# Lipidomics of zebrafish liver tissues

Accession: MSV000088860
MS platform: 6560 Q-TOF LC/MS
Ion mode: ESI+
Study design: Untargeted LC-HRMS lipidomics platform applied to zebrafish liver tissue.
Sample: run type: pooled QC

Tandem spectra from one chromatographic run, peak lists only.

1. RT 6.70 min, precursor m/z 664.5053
251.0440 4
327.0705 6
383.1393 15
459.8023 13
496.2743 9
549.4871 11
551.3351 13
552.3334 29
592.3985 12
608.3951 52
608.4533 11
609.4001 6
664.4992 100

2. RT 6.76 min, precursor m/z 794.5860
81.0350 15
97.0997 9
109.0630 11
141.0698 7
164.0100 6
184.0742 65
258.2304 20
356.2928 9
397.3568 10
632.5968 14
653.5499 100
654.5609 22
735.5312 12
751.5054 10

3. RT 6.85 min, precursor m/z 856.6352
83.0844 14
104.0534 48
184.0728 7
313.2730 12
355.0318 14
537.4856 23
561.4566 7
673.5216 19
693.5870 8
797.5032 14
813.5224 5
856.6242 100

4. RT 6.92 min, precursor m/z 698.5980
81.0669 13
83.0843 6
89.0034 10
147.0661 5
175.1471 10
207.0311 13
221.0850 36
281.0501 9
282.0527 24
295.1039 29
369.1192 17
370.1178 9
551.5013 21
617.5106 100

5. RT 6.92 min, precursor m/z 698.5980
129.0503 7
139.1463 16
221.0827 30
295.1038 34
357.2836 18
369.1230 6
386.1490 6
425.3335 3
551.5112 4
617.5128 100
618.5987 5
681.2308 9
681.5847 2

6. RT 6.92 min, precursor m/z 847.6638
184.0722 100
549.4142 28
576.4352 12
660.5968 19
789.5991 21

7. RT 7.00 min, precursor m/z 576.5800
247.2392 29
282.2755 26
576.5745 100

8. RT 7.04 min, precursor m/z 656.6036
149.0601 38
383.3073 9
499.3738 11
621.5414 9
656.5963 100

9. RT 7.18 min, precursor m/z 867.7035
165.1625 24
549.4527 14
613.4748 14
808.5938 19
867.6974 100

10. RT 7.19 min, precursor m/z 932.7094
119.0836 38
125.0948 78
175.1066 22
184.0722 51
199.1539 16
265.1949 18
295.2220 32
338.1896 14
355.0636 35
493.3825 29
533.4247 55
577.5173 63
587.4537 19
597.4797 100
598.4915 28
603.5321 24
615.5022 32
633.5087 42
635.4597 19
638.4792 26
649.5134 37
661.4806 13
874.6607 40
897.7473 24

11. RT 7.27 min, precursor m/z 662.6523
133.0705 18
264.2696 34
383.1423 17
495.2651 23
551.3248 64
607.3914 70
614.6139 51
644.6385 100

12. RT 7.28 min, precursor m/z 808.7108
73.0284 52
184.0737 100
495.4300 33
551.5002 7
628.5998 34
791.5399 24
808.7015 36
